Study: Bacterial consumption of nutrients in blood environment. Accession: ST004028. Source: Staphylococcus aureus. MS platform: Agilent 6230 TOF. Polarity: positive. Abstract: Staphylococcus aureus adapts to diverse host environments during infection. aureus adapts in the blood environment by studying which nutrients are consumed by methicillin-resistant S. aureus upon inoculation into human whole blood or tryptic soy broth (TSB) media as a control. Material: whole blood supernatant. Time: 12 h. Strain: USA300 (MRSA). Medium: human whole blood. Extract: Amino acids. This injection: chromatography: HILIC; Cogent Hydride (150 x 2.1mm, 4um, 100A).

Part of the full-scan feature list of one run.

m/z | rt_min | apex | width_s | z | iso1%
586.312 | 5.92 | 2.1e5 | 15 | 1 | 29
654.299 | 5.92 | 7.6e4 | 15 | 1 | 31
496.343 | 5.92 | 7.1e4 | 16 | 1 | 27
546.356 | 6.05 | 2.4e5 | 12 | 1 | 30
614.343 | 6.05 | 7.1e4 | 13 | 1 | 29
566.325 | 6.05 | 5.4e4 | 12 | 1 | 32
544.340 | 6.14 | 1.6e5 | 13 | 1 | 29
612.327 | 6.14 | 4.5e4 | 12 | 1 | 32
610.312 | 6.25 | 5.8e4 | 12 | 1 | 30
542.325 | 6.27 | 2.1e5 | 12 | 1 | 30
104.107 | 6.30 | 5.1e6 | 56 | 1 | 8
518.326 | 6.34 | 8.7e5 | 13 | 1 | 27
586.312 | 6.34 | 2.3e5 | 14 | 1 | 30
654.299 | 6.34 | 8.5e4 | 14 | 1 | 30
496.343 | 6.34 | 7.6e4 | 13 | 1 | 28
722.286 | 6.34 | 4.4e4 | 13 | 1 | 31
60.074 | 6.39 | 5.0e4 | 44 | - | -
173.032 | 6.47 | 1.7e5 | 197 | - | -
158.966 | 6.52 | 1.3e5 | 155 | - | -
769.482 | 6.57 | 7.0e4 | 17 | 1 | 44
701.496 | 6.59 | 6.6e5 | 16 | 1 | 41
149.020 | 6.59 | 1.1e5 | 203 | - | -
132.004 | 6.62 | 2.5e5 | 199 | - | -
90.977 | 6.67 | 3.6e5 | 197 | - | -
173.076 | 6.69 | 7.3e4 | 135 | - | -
190.048 | 6.70 | 1.7e5 | 197 | 1 | 9
132.076 | 6.72 | 5.2e4 | 27 | - | -
701.496 | 7.02 | 7.5e5 | 14 | 1 | 41
769.482 | 7.02 | 8.0e4 | 14 | 1 | 45
717.469 | 7.04 | 9.7e4 | 13 | 1 | 42
242.930 | 7.69 | 6.5e4 | 126 | - | -
162.110 | 7.94 | 4.4e4 | 58 | - | -
156.046 | 8.07 | 5.8e4 | 21 | - | -
141.116 | 8.24 | 8.9e4 | 85 | 1 | 10
174.941 | 8.27 | 5.7e4 | 127 | - | -
162.080 | 8.30 | 5.3e4 | 63 | - | -
164.996 | 8.38 | 5.1e4 | 115 | - | -
106.952 | 8.43 | 1.4e5 | 117 | - | -
553.373 | 8.48 | 7.1e4 | 94 | 1 | 35
105.043 | 8.58 | 2.9e6 | 221 | - | -
122.059 | 8.58 | 2.9e6 | 220 | 1 | 6
82.034 | 8.58 | 5.2e4 | 234 | - | -
147.980 | 8.62 | 9.9e4 | 122 | - | -
140.078 | 8.82 | 6.1e4 | 218 | - | -
176.015 | 8.82 | 5.7e4 | 13 | 1 | 9
156.047 | 8.83 | 9.3e4 | 14 | - | -
371.250 | 8.85 | 1.1e5 | 15 | 1 | 23
118.094 | 8.87 | 4.6e4 | 30 | - | -
483.320 | 8.92 | 1.8e5 | 14 | 2 | 55
475.333 | 8.92 | 6.1e4 | 14 | 2 | 59
927.661 | 8.92 | 5.0e4 | 14 | 1 | 60
484.314 | 8.93 | 5.0e4 | 10 | 2 | 31
130.161 | 8.97 | 1.4e6 | 127 | 1 | 10
101.073 | 8.98 | 2.6e5 | 46 | - | -
115.125 | 9.03 | 1.0e5 | 23 | - | -
119.109 | 9.03 | 5.0e4 | 55 | - | -
254.167 | 9.07 | 8.6e5 | 36 | 1 | 16
399.128 | 9.17 | 1.2e5 | 227 | 1 | 24
190.921 | 9.20 | 5.4e4 | 47 | - | -
165.000 | 9.20 | 4.5e4 | 57 | - | -
491.300 | 9.27 | 2.8e5 | 12 | 2 | 59
122.920 | 9.27 | 2.5e5 | 15 | - | -
483.313 | 9.27 | 1.0e5 | 12 | 2 | 56
147.974 | 9.27 | 8.3e4 | 15 | - | -
171.183 | 9.27 | 4.2e4 | 15 | - | -
491.309 | 9.28 | 2.8e5 | 14 | 2 | 57
533.290 | 9.28 | 5.1e4 | 15 | 2 | 54
122.931 | 9.30 | 2.4e5 | 43 | - | -
943.634 | 9.30 | 9.4e4 | 13 | 1 | 58
131.158 | 9.32 | 1.4e5 | 15 | - | -
141.121 | 9.35 | 6.6e4 | 40 | - | -
130.155 | 9.37 | 1.4e6 | 15 | - | -
121.045 | 9.37 | 5.3e5 | 15 | - | -
155.044 | 9.37 | 2.0e5 | 15 | - | -
367.237 | 9.37 | 1.0e5 | 15 | - | -
162.119 | 9.40 | 8.5e4 | 22 | - | -
399.121 | 9.42 | 1.3e5 | 15 | 1 | 22
162.108 | 9.42 | 7.6e4 | 15 | - | -
141.110 | 9.42 | 6.9e4 | 15 | - | -
102.122 | 9.42 | 4.4e4 | 15 | - | -
99.008 | 9.43 | 1.7e5 | 78 | 1 | 4
138.037 | 9.50 | 6.0e5 | 164 | 1 | 7
79.993 | 9.52 | 3.2e6 | 165 | 1 | 3
97.009 | 9.52 | 2.2e6 | 111 | 1 | 4
121.019 | 9.52 | 4.1e5 | 159 | - | -
155.053 | 9.52 | 1.9e5 | 114 | 1 | 12
273.085 | 9.52 | 1.7e5 | 29 | 1 | 15
235.130 | 9.52 | 6.7e4 | 33 | - | -
189.058 | 9.55 | 5.6e4 | 148 | - | -
254.160 | 9.68 | 7.3e5 | 18 | - | -
81.984 | 9.68 | 2.4e5 | 18 | - | -
101.067 | 9.68 | 2.3e5 | 18 | - | -
155.044 | 9.68 | 2.0e5 | 18 | 1 | 11
367.238 | 9.68 | 9.3e4 | 18 | - | -
147.974 | 9.68 | 8.0e4 | 18 | - | -
98.004 | 9.68 | 7.6e4 | 18 | - | -
553.368 | 9.68 | 4.3e4 | 18 | - | -
115.119 | 9.73 | 1.3e5 | 18 | - | -
60.051 | 9.88 | 1.5e5 | 18 | - | -
229.162 | 9.92 | 4.5e4 | 21 | - | -
241.038 | 9.98 | 1.7e5 | 15 | 1 | 9
104.112 | 10.20 | 1.4e7 | 24 | - | -
106.956 | 10.20 | 6.2e4 | 24 | - | -
147.984 | 10.20 | 5.6e4 | 24 | - | -
105.114 | 10.30 | 1.1e6 | 24 | - | -
255.172 | 10.35 | 4.4e4 | 15 | - | -
241.036 | 10.38 | 3.0e5 | 12 | 1 | 9
241.039 | 10.40 | 3.1e5 | 15 | 1 | 9
162.085 | 10.40 | 4.8e4 | 24 | - | -
121.055 | 10.45 | 5.1e5 | 24 | - | -
102.132 | 10.45 | 1.5e5 | 24 | - | -
119.112 | 10.50 | 1.6e5 | 24 | - | -
60.083 | 10.50 | 1.3e5 | 24 | - | -
118.097 | 10.50 | 1.1e5 | 15 | - | -
82.038 | 10.50 | 5.0e4 | 24 | - | -
171.193 | 10.50 | 4.4e4 | 24 | - | -
235.126 | 10.65 | 9.6e4 | 17 | 1 | 16
257.107 | 10.65 | 9.2e4 | 16 | 1 | 15
273.081 | 10.68 | 1.2e5 | 18 | 1 | 14
74.099 | 10.77 | 5.5e6 | 200 | 1 | 5
115.125 | 10.77 | 1.8e5 | 183 | - | -
255.054 | 10.78 | 4.9e4 | 7 | 1 | 12
226.161 | 10.83 | 5.5e4 | 10 | 1 | 16
104.109 | 11.12 | 1.9e7 | 21 | 1 | 8
60.080 | 11.12 | 2.0e5 | 81 | - | -
207.210 | 11.12 | 1.1e5 | 8 | 1 | 13
243.187 | 11.12 | 7.2e4 | 8 | 1 | 15
58.066 | 11.12 | 4.6e4 | 22 | - | -
102.128 | 11.20 | 1.6e5 | 152 | - | -
152.119 | 11.20 | 4.3e4 | 21 | - | -
106.954 | 11.28 | 5.5e4 | 12 | - | -
230.191 | 11.32 | 3.9e5 | 9 | 1 | 13
296.073 | 11.32 | 7.3e4 | 6 | - | -
231.194 | 11.32 | 5.2e4 | 9 | - | -
280.098 | 11.32 | 5.1e4 | 6 | - | -
74.100 | 11.33 | 5.4e6 | 12 | 1 | 5
230.193 | 11.33 | 3.8e5 | 12 | 1 | 13
115.127 | 11.33 | 1.8e5 | 12 | - | -
149.133 | 11.33 | 1.5e5 | 12 | 1 | 16
94.068 | 11.33 | 9.7e4 | 12 | - | -
280.101 | 11.33 | 4.6e4 | 6 | - | -
152.074 | 11.33 | 4.3e4 | 12 | - | -
132.142 | 11.35 | 9.8e4 | 196 | - | -
94.066 | 11.37 | 9.5e4 | 20 | - | -
79.994 | 11.38 | 1.6e6 | 12 | - | -
106.049 | 11.38 | 2.7e5 | 12 | - | -
121.019 | 11.38 | 2.4e5 | 12 | - | -
81.991 | 11.38 | 1.3e5 | 12 | - | -
84.084 | 11.38 | 1.2e5 | 12 | - | -
132.143 | 11.38 | 9.7e4 | 12 | - | -
140.081 | 11.38 | 9.5e4 | 12 | - | -
99.007 | 11.38 | 9.0e4 | 12 | - | -
132.007 | 11.38 | 8.2e4 | 12 | 1 | 6
75.047 | 11.38 | 6.1e4 | 12 | - | -
213.129 | 11.38 | 4.7e4 | 9 | - | -
199.114 | 11.42 | 6.5e4 | 6 | - | -
141.115 | 11.45 | 1.6e5 | 38 | 1 | 10
87.093 | 11.47 | 6.1e4 | 139 | - | -
171.190 | 11.47 | 5.1e4 | 240 | - | -
247.164 | 11.47 | 5.0e4 | 6 | 1 | 16
131.117 | 11.48 | 8.4e4 | 56 | - | -
131.165 | 11.52 | 1.6e5 | 194 | - | -
90.978 | 11.53 | 1.2e5 | 96 | - | -
230.191 | 11.55 | 5.0e5 | 7 | 1 | 13
149.021 | 11.55 | 4.2e4 | 98 | - | -
130.162 | 11.62 | 1.5e6 | 183 | - | -
77.080 | 11.62 | 7.0e4 | 177 | - | -
132.005 | 11.65 | 8.8e4 | 92 | 1 | 5
190.049 | 11.65 | 6.6e4 | 94 | 1 | 12
229.155 | 11.67 | 1.1e5 | 16 | - | -
173.033 | 11.67 | 6.1e4 | 91 | - | -
147.100 | 11.67 | 4.8e4 | 59 | - | -
76.078 | 11.68 | 1.7e6 | 175 | - | -
101.074 | 11.70 | 3.2e5 | 61 | - | -
156.079 | 11.72 | 3.3e5 | 7 | 1 | 10
83.061 | 11.72 | 5.0e4 | 105 | - | -
197.119 | 11.78 | 5.6e4 | 103 | - | -
229.158 | 11.80 | 1.1e5 | 12 | 1 | 21
383.153 | 11.80 | 6.1e4 | 157 | - | -
194.121 | 11.80 | 5.3e4 | 57 | - | -
133.099 | 11.85 | 1.1e6 | 7 | - | -
116.072 | 11.85 | 1.2e5 | 7 | - | -
134.117 | 11.85 | 1.1e5 | 23 | - | -
70.066 | 11.85 | 5.0e4 | 7 | - | -
94.066 | 11.87 | 1.3e5 | 13 | 1 | 9
191.080 | 11.87 | 5.7e4 | 15 | - | -
309.170 | 11.88 | 6.4e4 | 19 | - | -
106.085 | 11.88 | 6.3e4 | 9 | - | -
175.121 | 11.92 | 2.6e5 | 8 | - | -
149.130 | 11.97 | 2.4e5 | 56 | - | -
121.117 | 11.97 | 5.6e4 | 41 | - | -
147.114 | 11.98 | 6.9e6 | 13 | 1 | 8
84.081 | 11.98 | 4.0e5 | 18 | 1 | 7
130.087 | 11.98 | 3.4e5 | 13 | - | -
527.256 | 11.98 | 9.5e4 | 12 | 1 | 24
315.204 | 11.98 | 6.7e4 | 6 | 1 | 19
359.169 | 11.98 | 6.7e4 | 13 | 1 | 19
695.341 | 11.98 | 4.2e4 | 12 | - | -
337.187 | 11.98 | 4.2e4 | 12 | - | -
170.095 | 12.00 | 2.9e5 | 6 | 1 | 10
169.095 | 12.00 | 8.2e4 | 15 | - | -
129.103 | 12.00 | 6.1e4 | 57 | - | -
189.137 | 12.02 | 3.0e5 | 13 | 1 | 10
161.131 | 12.03 | 1.1e5 | 6 | - | -
143.120 | 12.03 | 4.8e4 | 66 | - | -
203.153 | 12.05 | 2.7e5 | 5 | 1 | 11
173.079 | 12.08 | 6.4e4 | 79 | - | -
120.109 | 12.08 | 4.9e4 | 59 | - | -
110.021 | 12.12 | 1.1e5 | 13 | - | -
83.050 | 12.12 | 5.6e4 | 5 | - | -
89.508 | 12.13 | 6.0e4 | 11 | - | -
111.562 | 12.18 | 1.8e5 | 40 | - | -
119.567 | 12.20 | 4.6e5 | 62 | 1 | 16
131.571 | 12.20 | 1.3e5 | 38 | 1 | 18
120.069 | 12.20 | 1.2e5 | 42 | - | -
112.061 | 12.20 | 1.2e5 | 39 | - | -
245.121 | 12.20 | 7.6e4 | 9 | - | -
99.554 | 12.20 | 7.2e4 | 64 | - | -
185.068 | 12.22 | 3.0e5 | 40 | - | -
226.094 | 12.22 | 1.5e5 | 39 | - | -
127.029 | 12.22 | 9.9e4 | 37 | - | -
231.110 | 12.22 | 7.9e4 | 19 | - | -
83.044 | 12.22 | 6.1e4 | 25 | - | -
214.095 | 12.22 | 5.9e4 | 38 | - | -
228.105 | 12.22 | 5.8e4 | 10 | - | -
187.074 | 12.22 | 5.5e4 | 39 | - | -
315.028 | 12.23 | 7.1e4 | 31 | - | -
92.030 | 12.23 | 4.7e4 | 63 | - | -
147.103 | 12.25 | 4.2e4 | 5 | - | -
245.118 | 12.27 | 7.8e4 | 8 | - | -
70.032 | 12.27 | 5.0e4 | 19 | - | -
176.042 | 12.27 | 4.2e4 | 30 | - | -
168.053 | 12.28 | 1.0e5 | 39 | - | -
61.008 | 12.30 | 5.2e4 | 57 | - | -
135.015 | 12.30 | 4.2e4 | 31 | - | -
128.067 | 12.32 | 1.9e5 | 525 | - | -
243.108 | 12.32 | 1.8e5 | 18 | - | -
184.550 | 12.32 | 5.7e4 | 31 | - | -
228.102 | 12.32 | 5.4e4 | 8 | - | -
227.091 | 12.32 | 4.7e4 | 13 | - | -
193.059 | 12.32 | 4.2e4 | 28 | - | -
148.575 | 12.38 | 1.9e5 | 522 | 1 | 6
122.548 | 12.38 | 8.0e4 | 52 | - | -
142.564 | 12.38 | 4.5e4 | 56 | 1 | 12
179.097 | 12.40 | 4.4e4 | 205 | - | -
230.074 | 12.42 | 1.2e5 | 36 | - | -
125.987 | 12.42 | 6.4e4 | 36 | - | -
172.028 | 12.42 | 5.3e4 | 30 | 2 | 16
259.089 | 12.43 | 1.0e6 | 52 | 1 | 13
201.047 | 12.43 | 9.3e5 | 37 | 1 | 10
139.564 | 12.43 | 8.8e5 | 522 | - | -
242.074 | 12.43 | 8.6e5 | 37 | - | -
156.580 | 12.43 | 6.5e5 | 522 | - | -
143.003 | 12.43 | 6.1e5 | 36 | 1 | 6
131.056 | 12.43 | 3.9e5 | 64 | - | -
225.058 | 12.43 | 3.6e5 | 36 | - | -
184.031 | 12.43 | 3.4e5 | 36 | - | -
84.960 | 12.43 | 1.5e5 | 36 | - | -
261.104 | 12.43 | 1.3e5 | 39 | 1 | 14
244.095 | 12.43 | 1.2e5 | 33 | - | -
247.090 | 12.43 | 1.1e5 | 55 | - | -
331.007 | 12.43 | 1.0e5 | 31 | 1 | 13
213.056 | 12.43 | 8.0e4 | 32 | - | -
192.540 | 12.43 | 7.8e4 | 30 | - | -
208.044 | 12.43 | 7.6e4 | 30 | - | -
167.015 | 12.43 | 6.1e4 | 36 | - | -
313.991 | 12.43 | 5.5e4 | 31 | - | -
221.561 | 12.43 | 5.0e4 | 30 | - | -
272.965 | 12.43 | 4.9e4 | 30 | - | -
156.069 | 12.43 | 4.2e4 | 524 | - | -
275.085 | 12.45 | 5.5e4 | 52 | - | -
245.115 | 12.48 | 7.0e4 | 19 | - | -
227.089 | 12.48 | 4.7e4 | 15 | - | -
243.103 | 12.50 | 1.7e5 | 24 | - | -
231.107 | 12.50 | 6.9e4 | 21 | - | -
228.099 | 12.50 | 4.9e4 | 24 | - | -
112.082 | 12.76 | 8.0e4 | 10 | - | -
294.009 | 12.83 | 4.8e4 | 36 | - | -
209.081 | 12.88 | 1.6e5 | 140 | - | -
103.123 | 12.88 | 1.3e5 | 12 | - | -
189.176 | 12.88 | 5.3e4 | 7 | - | -
252.982 | 12.88 | 5.0e4 | 34 | - | -
231.111 | 12.88 | 4.7e4 | 27 | - | -
352.051 | 12.88 | 4.3e4 | 37 | 1 | 17
188.178 | 12.90 | 3.3e5 | 11 | - | -
149.020 | 12.90 | 1.3e5 | 192 | - | -
311.024 | 12.90 | 8.9e4 | 34 | 1 | 13
309.028 | 12.90 | 8.0e4 | 34 | - | -
292.013 | 12.90 | 5.2e4 | 32 | - | -
250.986 | 12.90 | 4.8e4 | 33 | - | -
243.105 | 12.91 | 1.2e5 | 33 | - | -
208.061 | 12.91 | 5.3e4 | 15 | - | -
245.117 | 12.91 | 4.8e4 | 14 | - | -
197.116 | 12.96 | 6.3e4 | 6 | - | -
189.164 | 12.98 | 6.1e4 | 4 | - | -
83.050 | 12.98 | 4.6e4 | 16 | - | -
195.066 | 13.00 | 1.3e5 | 72 | - | -
221.116 | 13.01 | 4.8e4 | 208 | - | -
207.066 | 13.05 | 4.3e5 | 97 | - | -
179.071 | 13.05 | 3.7e5 | 98 | - | -
72.081 | 13.05 | 1.1e5 | 22 | - | -
241.111 | 13.05 | 5.5e4 | 135 | - | -
158.005 | 13.05 | 4.2e4 | 45 | - | -
199.031 | 13.06 | 6.5e4 | 60 | - | -
141.106 | 13.06 | 6.2e4 | 10 | - | -
255.120 | 13.06 | 4.4e4 | 487 | - | -
265.108 | 13.08 | 4.4e4 | 72 | - | -
146.166 | 13.18 | 6.2e5 | 10 | 1 | 10
160.181 | 13.23 | 1.8e5 | 10 | 1 | 10
287.247 | 13.23 | 8.7e4 | 13 | 1 | 20
75.078 | 13.26 | 7.7e4 | 10 | - | -
133.133 | 13.31 | 4.1e5 | 21 | - | -
203.225 | 13.45 | 6.5e4 | 11 | 1 | 12
245.050 | 15.91 | 1.4e5 | 319 | - | -
257.049 | 15.98 | 6.7e4 | 319 | - | -
162.079 | 16.05 | 1.3e5 | 343 | - | -
484.258 | 16.05 | 4.3e4 | 528 | - | -
197.114 | 16.53 | 1.1e5 | 224 | - | -
106.086 | 17.03 | 8.3e4 | 145 | - | -
338.345 | 17.03 | 7.8e4 | 352 | - | -
269.111 | 17.43 | 6.1e4 | 12 | - | -
121.119 | 17.48 | 1.4e5 | 479 | - | -
922.010 | 17.49 | 1.0e6 | 331 | 1 | 20
294.210 | 17.49 | 6.9e4 | 448 | - | -
269.112 | 17.69 | 5.7e4 | 39 | - | -
269.108 | 18.14 | 6.8e4 | 323 | - | -
195.063 | 18.41 | 4.6e4 | 241 | - | -
169.083 | 18.63 | 6.1e4 | 486 | - | -
197.080 | 18.84 | 1.1e5 | 260 | - | -
143.065 | 19.01 | 6.9e4 | 294 | - | -
245.118 | 19.16 | 4.6e4 | 472 | - | -
162.148 | 19.19 | 4.6e4 | 470 | - | -
168.585 | 19.44 | 5.7e4 | 407 | - | -
106.089 | 19.56 | 8.2e4 | 79 | - | -
149.072 | 19.58 | 4.8e4 | 484 | - | -
164.089 | 20.03 | 1.0e5 | 475 | - | -
141.088 | 20.03 | 6.0e4 | 445 | - | -
160.078 | 20.13 | 4.2e4 | 381 | - | -
106.090 | 20.14 | 8.0e4 | 54 | - | -
269.120 | 20.34 | 4.7e4 | 70 | - | -
186.062 | 20.38 | 2.1e5 | 304 | - | -
271.116 | 20.44 | 4.2e4 | 280 | - | -
239.117 | 20.48 | 6.3e4 | 309 | - | -
193.089 | 20.53 | 4.7e4 | 213 | - | -
146.070 | 20.56 | 6.1e5 | 472 | - | -
163.086 | 20.66 | 1.1e6 | 476 | - | -
106.088 | 20.66 | 8.4e4 | 13 | - | -
177.094 | 20.66 | 4.8e4 | 394 | - | -
160.135 | 20.67 | 1.6e5 | 466 | - | -
211.095 | 20.76 | 5.5e4 | 271 | - | -
180.101 | 20.77 | 6.4e5 | 475 | - | -
267.123 | 20.77 | 5.8e4 | 263 | - | -
237.113 | 20.77 | 4.6e4 | 186 | - | -
255.124 | 20.89 | 4.3e4 | 13 | - | -
211.098 | 20.94 | 5.9e4 | 14 | - | -
187.073 | 20.94 | 5.3e4 | 16 | - | -
271.121 | 20.94 | 4.4e4 | 13 | - | -
269.124 | 21.31 | 4.5e4 | 22 | 1 | 18
106.089 | 21.64 | 8.2e4 | 17 | - | -
269.121 | 22.21 | 4.4e4 | 148 | - | -
